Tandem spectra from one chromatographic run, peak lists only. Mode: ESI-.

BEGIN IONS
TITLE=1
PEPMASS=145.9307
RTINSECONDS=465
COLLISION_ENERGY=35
57.036 20
61.988 100
93.124 23
132.062 23
END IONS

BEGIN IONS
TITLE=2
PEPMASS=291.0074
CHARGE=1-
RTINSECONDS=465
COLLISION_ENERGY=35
61.988 33
63.930 12
78.875 11
116.995 54
157.850 11
166.992 77
186.999 100
207.005 32
277.762 12
END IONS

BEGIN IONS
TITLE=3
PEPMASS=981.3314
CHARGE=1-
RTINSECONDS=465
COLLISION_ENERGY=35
61.988 100
63.013 69
83.902 62
132.983 74
227.008 63
355.901 65
544.845 70
620.613 73
END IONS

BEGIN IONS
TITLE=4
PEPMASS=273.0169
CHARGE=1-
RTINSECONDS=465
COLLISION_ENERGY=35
56.039 26
61.988 100
92.995 41
107.084 31
128.995 53
146.964 37
149.002 35
149.978 40
149.997 39
169.008 86
207.946 34
END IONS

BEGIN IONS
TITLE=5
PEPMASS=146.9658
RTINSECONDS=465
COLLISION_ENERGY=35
61.988 100
END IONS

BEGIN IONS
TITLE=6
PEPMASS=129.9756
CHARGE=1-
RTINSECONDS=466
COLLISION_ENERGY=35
61.988 100
END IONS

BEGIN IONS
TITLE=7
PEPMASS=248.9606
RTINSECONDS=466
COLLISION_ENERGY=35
92.919 6
112.985 100
125.883 4
132.122 5
176.036 5
176.944 4
188.969 4
233.008 4
END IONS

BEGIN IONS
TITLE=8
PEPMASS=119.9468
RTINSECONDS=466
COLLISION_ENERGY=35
61.988 100
67.916 5
70.020 7
116.931 6
END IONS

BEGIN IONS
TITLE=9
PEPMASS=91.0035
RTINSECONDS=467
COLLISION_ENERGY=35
50.191 92
52.004 100
55.542 89
67.760 100
END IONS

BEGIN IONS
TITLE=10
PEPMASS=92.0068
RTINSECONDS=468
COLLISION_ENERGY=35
55.569 100
56.587 85
58.050 81
58.456 85
70.747 81
75.696 79
75.731 77
81.407 82
END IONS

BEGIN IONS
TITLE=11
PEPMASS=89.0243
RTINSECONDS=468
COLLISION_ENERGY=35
71.424 16
83.014 16
83.348 17
89.024 100
END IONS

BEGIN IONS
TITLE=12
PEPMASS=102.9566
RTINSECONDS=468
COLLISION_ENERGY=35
53.845 87
56.900 85
57.034 82
59.411 88
63.838 92
66.336 93
73.519 89
92.163 90
94.849 100
END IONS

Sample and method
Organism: Vibrio cholerae
MS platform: Thermo Fusion Orbitrap
Study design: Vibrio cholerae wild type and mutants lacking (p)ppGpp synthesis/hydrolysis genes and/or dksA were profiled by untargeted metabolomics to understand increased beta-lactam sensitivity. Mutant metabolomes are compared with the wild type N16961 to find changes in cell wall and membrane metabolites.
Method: rp neg
Material: bacterial cells
Strain: N16961 background
Run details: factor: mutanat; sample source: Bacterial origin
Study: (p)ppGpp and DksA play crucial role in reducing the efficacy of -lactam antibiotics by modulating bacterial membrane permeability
